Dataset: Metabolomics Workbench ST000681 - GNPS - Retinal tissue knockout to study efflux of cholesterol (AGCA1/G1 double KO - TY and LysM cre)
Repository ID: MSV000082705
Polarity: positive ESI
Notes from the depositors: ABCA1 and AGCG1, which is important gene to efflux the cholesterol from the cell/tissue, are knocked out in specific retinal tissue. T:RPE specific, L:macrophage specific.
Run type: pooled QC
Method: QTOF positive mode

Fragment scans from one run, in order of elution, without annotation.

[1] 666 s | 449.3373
top: 59.063 | high: 449.342, 149.022 | mid: 313.161, 313.140, 205.085 | low: 313.279, 313.262, 313.229, 261.145, 261.126, 226.982, 222.119

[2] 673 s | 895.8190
top: 895.806 | high: 890.843, 869.795, 593.588, 591.569, 413.267 | mid: 873.885, 869.712, 864.842, 864.812, 691.415, 617.590, 603.536, 579.533, 579.289, 575.496, 565.551, 478.397, 370.358, 301.139 | low: 873.794, 869.599, 645.618, 619.616, 589.575, 577.521, 563.539, 369.352

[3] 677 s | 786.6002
top: 369.352 | high: 786.601, 675.606, 429.374 | mid: 670.653, 640.629, 445.365, 184.072 | low: 417.375, 360.354

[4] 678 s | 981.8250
top: 981.833, 960.899 | high: 975.910, 661.609, 603.532 | mid: 687.627, 676.635, 663.632, 659.600, 575.506 | low: 577.522

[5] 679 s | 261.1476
top: 242.973, 178.042, 177.042, 98.976 | high: 243.118, 219.083, 219.068, 200.924, 196.051, 195.015, 178.008, 174.994, 159.015, 158.013, 141.005, 116.986 | mid: 215.078, 201.065, 201.051, 200.972, 197.003, 191.006, 178.994, 177.004, 174.103, 160.039, 160.007, 134.995

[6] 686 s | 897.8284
top: 897.825, 301.141 | mid: 579.535, 579.295 | low: 600.508

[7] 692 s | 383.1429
top: 301.140 | mid: 327.178, 327.078, 317.117 | low: 317.176, 310.230, 251.001

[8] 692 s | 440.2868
top: 301.141 | high: 383.331 | mid: 327.078 | low: 423.253, 383.280, 383.228, 383.147, 327.181, 317.112, 231.159, 203.128, 198.990, 175.133, 173.117, 115.076, 87.045

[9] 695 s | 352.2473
top: 74.098 | high: 352.243, 303.147 | low: 335.233, 303.304, 200.061, 177.043, 115.076, 87.044

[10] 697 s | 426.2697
top: 409.284, 324.326 | high: 324.231, 101.061 | mid: 409.247, 324.201, 324.168, 307.241, 307.205, 307.175, 289.205, 279.185, 231.164, 217.144, 203.130, 175.131, 173.116, 59.051 | low: 391.216, 289.168, 251.183, 205.086, 159.112, 159.099, 159.067, 149.023, 88.115, 87.046

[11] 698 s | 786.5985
top: 786.605, 413.266 | high: 691.419, 301.142 | mid: 370.356, 184.072 | low: 691.624, 369.349

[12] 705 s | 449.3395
top: 59.062 | high: 449.338 | mid: 337.212 | low: 337.116
